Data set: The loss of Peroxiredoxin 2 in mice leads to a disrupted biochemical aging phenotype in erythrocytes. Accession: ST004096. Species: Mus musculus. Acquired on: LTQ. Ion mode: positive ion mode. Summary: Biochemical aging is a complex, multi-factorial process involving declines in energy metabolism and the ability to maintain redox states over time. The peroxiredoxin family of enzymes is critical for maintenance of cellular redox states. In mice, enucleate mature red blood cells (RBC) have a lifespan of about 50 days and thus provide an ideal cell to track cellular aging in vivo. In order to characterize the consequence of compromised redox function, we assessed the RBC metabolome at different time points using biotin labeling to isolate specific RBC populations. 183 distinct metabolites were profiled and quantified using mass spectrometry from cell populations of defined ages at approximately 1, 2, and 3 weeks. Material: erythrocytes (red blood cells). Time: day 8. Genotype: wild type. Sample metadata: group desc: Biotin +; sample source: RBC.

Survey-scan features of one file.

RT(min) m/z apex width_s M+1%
5.20 777.8 1.9e5 3 47
5.20 345.3 1.8e5 2 -
5.21 790.3 8.1e4 2 -
5.22 275.9 1.2e5 2 -
5.22 760.3 1.3e5 2 45
5.23 660.2 9.6e4 2 32
5.24 291.8 1.9e5 2 25
5.24 297.3 1.6e5 2 -
5.24 367.3 1.2e5 2 -
5.24 260.0 4.2e5 2 25
5.24 243.2 1.7e5 2 -
5.24 258.1 1.0e5 2 -
5.25 774.4 1.4e5 2 49
5.25 362.2 8.8e4 3 -
5.26 272.1 9.1e4 2 -
5.27 441.3 2.9e5 5 36
5.27 835.0 9.1e4 4 64
5.27 852.4 8.5e4 3 -
5.28 329.9 7.2e5 2 22
5.28 329.3 2.5e5 2 -
5.28 335.2 2.4e5 2 -
5.28 313.1 2.2e5 2 -
5.28 752.7 2.1e5 2 -
5.28 322.3 1.9e5 2 -
5.28 747.4 1.6e5 1 41
5.28 371.9 1.5e5 1 41
5.28 419.0 1.1e6 5 31
5.28 859.0 4.4e5 3 56
5.28 853.6 2.7e5 4 56
5.28 477.9 2.6e5 5 26
5.28 434.8 2.2e5 4 -
5.28 290.1 1.0e5 3 -
5.29 852.9 1.7e5 4 -
5.30 279.0 8.4e5 1 19
5.30 435.7 3.4e5 3 -
5.30 337.9 1.9e5 2 -
5.30 301.2 1.9e5 2 -
5.30 712.8 1.5e5 2 36
5.30 719.0 1.2e5 1 -
5.30 719.8 1.1e5 3 -
5.30 858.2 1.1e5 5 -
5.30 376.1 1.1e5 2 -
5.30 861.0 9.3e4 4 -
5.31 274.1 6.8e5 2 22
5.31 257.1 3.8e5 2 16
5.31 305.7 2.7e5 2 -
5.31 399.2 2.5e5 2 -
5.31 311.3 2.4e5 2 20
5.31 421.2 1.1e5 3 -
5.31 728.5 1.1e5 2 -
5.31 458.0 9.8e4 1 -
5.31 386.2 9.1e4 3 -
5.32 273.4 1.5e5 3 -
5.33 742.5 1.3e5 8 57
5.34 376.0 1.6e5 2 -
5.34 381.2 1.0e5 4 -
5.34 292.0 8.2e4 3 -
5.35 400.1 4.8e5 2 -
5.35 417.3 2.0e5 3 43
5.35 405.3 1.2e5 2 37
5.35 805.1 1.1e5 3 -
5.35 825.9 1.1e5 2 -
5.35 410.3 1.0e5 2 -
5.35 824.7 8.3e4 3 -
5.36 401.3 2.1e5 4 36
5.36 290.0 1.8e5 2 26
5.36 375.3 1.0e5 3 -
5.36 396.1 6.6e5 3 29
5.36 810.6 1.5e5 6 -
5.37 380.1 1.4e5 2 -
5.37 790.5 1.2e5 7 51
5.37 344.1 9.6e4 2 -
5.37 382.2 8.8e4 6 -
5.38 520.2 4.5e5 2 30
5.38 768.5 2.7e5 7 57
5.38 304.1 2.5e5 2 24
5.38 550.7 2.3e5 2 37
5.38 525.4 1.3e5 2 -
5.38 302.2 1.1e5 2 -
5.38 288.1 1.1e5 2 -
5.38 287.2 8.6e4 2 -
5.38 398.1 8.0e4 5 -
5.40 352.1 2.0e5 2 -
5.40 214.3 1.5e5 2 -
5.40 348.0 1.0e5 2 -
5.41 477.4 1.5e5 2 -
5.42 472.1 5.0e5 2 35
5.42 380.2 1.6e5 2 -
5.42 400.1 1.0e5 2 -
5.42 444.1 1.0e5 4 -
5.43 526.2 5.8e5 1 34
5.43 548.2 1.2e5 3 45
5.43 772.5 1.1e5 5 73
5.44 502.1 1.1e6 2 32
5.44 470.2 2.6e5 2 26
5.44 524.3 2.0e5 2 -
5.44 544.3 9.7e4 2 28
5.44 450.1 1.1e5 4 27
5.44 542.3 8.3e4 2 -
5.45 520.3 1.7e5 2 -
5.45 478.1 9.6e4 5 -
5.45 752.3 9.3e4 9 -
5.46 426.1 3.3e5 4 44
5.46 812.5 2.2e5 9 54
5.46 654.0 8.1e4 2 -
5.46 414.1 6.1e5 2 32
5.46 590.4 1.6e5 2 44
5.46 530.2 8.2e4 2 -
5.47 458.2 5.1e5 2 24
5.47 318.1 2.2e5 3 28
5.47 463.4 1.9e5 2 -
5.47 546.3 1.7e5 2 42
5.47 382.2 1.5e5 2 -
5.47 507.4 1.3e5 2 35
5.47 431.4 1.1e5 4 -
5.47 528.2 9.9e4 2 41
5.47 551.4 9.7e4 2 48
5.47 419.2 3.0e5 4 -
5.47 370.2 1.3e5 2 23
5.47 828.6 9.5e4 2 62
5.48 307.0 1.3e6 2 19
5.48 470.2 6.6e5 2 24
5.48 365.9 4.4e5 2 -
5.48 323.6 3.8e5 2 -
5.48 329.3 2.9e5 3 -
5.48 634.5 1.6e5 2 60
5.48 475.4 8.7e4 2 -
5.49 469.5 9.6e4 2 -
5.49 101.2 8.2e4 45 -
5.50 302.1 1.0e5 2 -
5.50 500.2 8.2e4 2 -
5.50 320.2 8.0e4 2 -
5.51 428.1 5.5e5 2 32
5.51 362.0 4.0e5 3 -
5.51 420.1 2.0e5 2 36
5.51 496.3 1.8e5 2 -
5.51 425.3 1.7e5 2 -
5.51 433.4 1.3e5 3 43
5.52 794.5 3.5e5 5 45
5.52 454.0 1.4e5 2 33
5.53 411.3 1.1e5 8 -
5.53 805.6 8.3e4 4 -
5.54 367.3 1.1e5 3 39
5.54 345.1 1.1e5 4 -
5.54 363.1 1.0e5 4 -
5.54 746.5 8.2e4 9 -
5.54 816.5 7.5e5 2 42
5.54 530.2 4.5e5 2 29
5.54 480.2 2.6e5 2 38
5.54 160.9 1.3e5 25 -
5.54 332.2 1.1e5 2 -
5.54 463.5 1.0e5 2 -
5.54 331.3 9.3e4 2 -
5.54 337.3 8.2e4 4 -
5.55 832.4 7.8e5 2 50
5.55 856.5 4.4e5 2 80
5.55 834.5 4.3e5 6 54
5.55 766.5 3.9e5 2 51
5.55 756.5 3.3e5 2 61
5.55 768.5 3.0e5 2 46
5.55 753.5 2.5e5 2 46
5.55 810.5 2.4e5 5 80
5.55 518.4 1.5e5 2 38
5.55 391.1 1.4e5 15 34
5.55 469.4 1.4e5 2 -
5.55 417.3 1.1e5 6 -
5.55 243.2 1.1e5 2 -
5.55 790.5 9.7e4 2 -
5.55 782.5 9.3e4 2 -
5.55 413.3 8.0e4 3 -
5.56 496.3 2.8e5 2 31
5.56 356.2 1.6e5 3 32
5.56 464.1 3.9e5 3 37
5.56 340.2 1.2e5 2 -
5.56 380.2 1.2e5 2 31
5.56 336.2 9.9e4 3 -
5.57 744.5 1.2e5 6 58
5.57 454.0 1.0e5 3 -
5.57 292.2 8.7e4 2 -
5.57 442.1 2.0e6 2 26
5.57 447.3 3.1e5 2 24
5.57 483.9 1.1e5 2 -
5.58 732.4 1.6e5 5 65
5.58 441.4 1.4e5 4 -
5.58 735.5 1.3e5 5 -
5.58 270.3 1.2e5 2 -
5.59 346.1 1.8e5 2 25
5.60 731.4 4.0e5 5 -
5.60 734.5 2.5e5 5 -
5.60 650.4 1.5e5 2 32
5.61 130.2 1.1e5 121 -
5.62 723.5 1.1e5 3 43
5.63 456.1 1.1e7 2 25
5.63 461.4 1.6e6 2 28
5.63 439.2 5.0e5 2 30
5.63 897.7 4.2e5 2 -
5.63 498.0 3.9e5 2 35
5.63 896.8 9.1e4 2 -
5.64 892.7 1.3e5 2 54
5.65 394.5 1.3e5 2 -
5.65 167.0 8.7e4 46 -
5.67 330.0 2.0e5 2 21
5.67 752.4 1.2e5 3 -
5.69 782.5 5.5e5 7 54
5.69 781.5 1.5e5 3 -
5.71 760.5 2.0e6 7 44
5.71 470.1 6.8e5 2 31
5.71 475.4 1.1e5 2 33
5.72 818.5 8.2e4 5 75
5.73 524.4 1.8e5 2 22
5.74 548.1 2.2e5 2 31
5.74 757.5 8.0e4 6 62
5.75 547.8 9.5e4 3 -
5.77 840.1 8.1e4 2 -
5.78 440.1 2.0e5 2 37
5.78 831.9 8.5e4 5 -
5.80 484.1 8.7e5 2 27
5.80 489.4 1.2e5 3 28
5.81 810.5 1.7e6 6 -
5.81 868.0 8.7e4 2 -
5.81 180.3 8.4e4 6 -
5.82 868.6 1.1e5 6 53
5.83 811.5 8.5e5 7 31
5.84 370.0 1.4e5 2 28
5.85 768.3 9.5e4 6 -
5.86 832.5 7.2e5 6 49
5.86 419.1 1.1e5 7 28
5.88 417.3 1.0e5 2 -
5.88 806.1 8.4e4 3 -
5.88 426.2 8.2e4 2 -
5.90 797.5 2.9e6 2 8
5.90 413.3 5.2e5 2 29
5.90 406.5 1.9e5 3 -
5.90 795.6 1.4e5 2 -
5.90 801.5 8.0e4 3 -
5.90 391.0 3.2e6 2 24
5.90 449.9 1.0e6 2 25
5.90 803.0 8.8e5 2 44
5.90 798.9 5.6e5 3 -
5.90 407.5 5.1e5 3 14
5.90 498.2 1.4e5 3 -
5.90 491.6 1.2e5 2 -
5.91 802.3 1.2e5 2 -
5.92 388.0 1.7e5 2 31
5.94 180.7 1.3e5 4 -
5.94 784.5 2.6e5 4 -
5.94 764.5 1.4e5 7 22
5.96 785.8 3.6e5 3 -
5.98 453.9 8.7e5 4 -
5.99 410.4 1.3e6 3 -
5.99 762.5 1.3e6 7 46
5.99 417.4 7.1e5 5 34
5.99 801.6 2.5e5 4 -
5.99 408.3 1.3e5 4 -
5.99 398.1 1.3e5 3 -
5.99 836.5 1.3e5 7 50
6.00 806.9 6.5e6 3 -
6.00 811.0 5.5e6 3 40
6.00 810.3 1.3e6 4 -
6.00 808.5 5.5e5 4 -
6.00 827.6 3.2e5 3 62
6.00 453.3 2.0e5 4 -
6.01 395.1 2.4e7 3 27
6.01 802.8 6.9e5 4 -
6.01 412.8 3.8e5 5 27
6.01 455.0 2.4e5 4 -
6.01 759.5 1.1e5 4 -
6.01 495.5 8.5e4 4 -
6.01 806.2 2.5e7 3 -
6.01 786.5 4.5e6 3 46
6.01 814.0 3.1e5 3 -
6.01 802.4 2.8e5 4 -
6.01 826.3 1.5e5 3 -
6.02 409.6 5.2e5 3 -
6.02 408.7 2.1e5 3 -
6.03 411.6 2.6e6 4 -
6.03 809.6 3.9e5 5 -
6.06 160.9 1.6e5 9 -
6.07 410.9 2.3e5 4 -
6.09 200.8 1.8e5 17 -
6.10 409.0 5.8e5 2 -
6.10 819.5 1.3e5 4 66
6.10 818.7 1.3e5 2 -
6.11 206.6 2.6e5 3 -
6.11 208.0 9.9e4 7 -
6.11 172.9 8.3e5 14 -
6.11 174.9 5.0e5 8 -
6.11 177.0 3.4e5 14 -
6.11 206.0 1.4e5 8 -
6.11 408.5 1.1e5 4 -
6.13 176.0 1.2e5 8 -
6.13 812.4 9.8e4 5 47
6.14 204.7 4.4e5 8 -
6.14 789.5 2.7e5 7 34
6.14 804.5 1.9e5 5 -
6.14 806.9 1.6e5 6 -
6.14 328.7 9.8e4 6 -
6.14 101.2 9.0e4 17 -
6.15 805.3 3.8e5 5 45
6.15 206.7 2.3e5 11 -
6.16 411.1 2.8e5 9 -
6.16 483.9 2.4e5 2 23
6.16 208.7 2.0e5 14 -
6.16 812.1 1.6e5 3 -
6.16 410.4 1.5e5 5 -
6.17 180.7 1.4e6 8 -
6.17 411.9 2.9e5 8 -
6.17 413.9 9.0e4 3 -
6.18 148.9 6.6e5 8 -
6.18 829.8 1.3e5 3 -
6.18 194.8 4.8e5 8 -
6.19 827.3 1.2e5 4 -
6.20 811.6 1.2e5 5 -
6.21 829.6 2.9e5 6 -
6.21 204.1 1.3e5 4 -
6.21 804.2 1.0e5 2 -
6.21 435.9 1.0e5 4 -
6.21 810.5 9.4e4 2 -
6.22 198.8 3.3e5 21 -
6.22 354.2 9.4e5 15 21
6.22 180.1 3.1e5 8 -
6.23 422.4 1.9e5 4 -
6.23 833.2 1.2e5 4 84
6.23 208.0 1.1e5 8 -
6.24 391.0 1.6e5 14 42
6.24 830.6 1.5e5 8 -
6.24 186.9 1.1e5 14 -
6.24 307.0 8.8e4 10 -
6.24 423.0 6.2e5 4 31
6.24 435.5 3.7e5 4 36
6.24 857.7 3.0e5 2 68
6.24 828.5 2.0e5 6 -
6.24 856.9 1.9e5 2 -
6.24 477.9 1.2e5 3 41
6.25 419.0 1.7e6 4 27
6.25 853.6 4.8e5 3 64
6.25 434.9 3.3e5 4 -
6.25 610.2 1.8e5 5 42
6.25 851.7 1.2e5 2 -
6.25 856.1 1.1e5 3 -
6.25 155.1 9.4e4 12 -
6.26 417.3 4.0e5 1 -
6.26 359.3 3.8e5 9 27
6.26 829.1 3.6e5 3 64
6.26 826.6 3.2e5 2 72
6.26 434.4 2.1e5 5 -
6.26 441.3 1.7e5 3 30
6.26 825.5 1.6e5 2 -
6.26 824.5 1.6e5 2 -
6.26 431.3 1.3e5 2 -
6.26 838.9 1.0e5 3 -
6.26 426.1 9.1e4 12 -
6.26 412.6 8.7e4 3 -
6.26 445.4 8.6e4 5 -
6.26 850.6 8.3e4 2 -
6.26 503.2 8.3e4 4 -
6.26 409.2 8.1e4 2 -
6.26 805.3 3.8e5 2 -
6.26 834.9 1.8e5 3 31
6.26 433.3 1.8e5 2 -
6.26 804.6 1.0e5 4 -
6.26 836.3 8.2e4 4 49
6.27 102.2 4.2e5 25 9
6.27 636.2 2.1e5 3 60
6.28 164.9 5.7e5 6 18
6.28 167.0 1.8e5 41 -
6.28 163.0 9.3e4 10 -
6.28 196.8 2.7e5 16 -
6.30 812.1 3.5e5 2 30
6.30 417.3 3.1e5 2 -
6.30 826.9 1.5e5 2 -
6.30 104.2 9.6e4 2 -
6.30 217.1 8.1e4 3 -
6.31 198.0 1.9e5 13 -
6.32 204.1 1.3e5 2 -
6.32 205.0 1.1e5 4 -
6.32 184.1 1.0e5 17 -
6.32 203.0 9.2e4 11 -
6.33 200.0 8.9e4 32 -
6.33 185.1 8.8e4 26 -
6.34 172.1 9.1e4 5 -
6.35 336.7 1.0e5 7 23
6.36 124.1 8.4e4 41 -
6.39 135.1 2.0e5 17 -
6.39 168.1 1.2e5 34 -
6.40 195.8 1.2e6 14 -
6.40 164.0 2.3e5 24 -
6.40 151.1 2.1e5 24 -
6.40 150.1 1.0e5 25 -
6.42 152.1 9.9e4 36 -
6.48 193.9 1.0e5 17 -
6.51 394.4 1.3e5 4 -
6.55 127.2 2.9e5 2 13
6.55 209.8 2.2e5 25 -
6.55 169.1 1.4e5 47 -
6.55 182.0 1.3e5 36 -
6.55 140.1 1.2e5 2 -
6.64 195.2 1.0e5 9 -
6.83 394.4 1.0e5 4 -
7.05 394.5 1.1e5 6 -
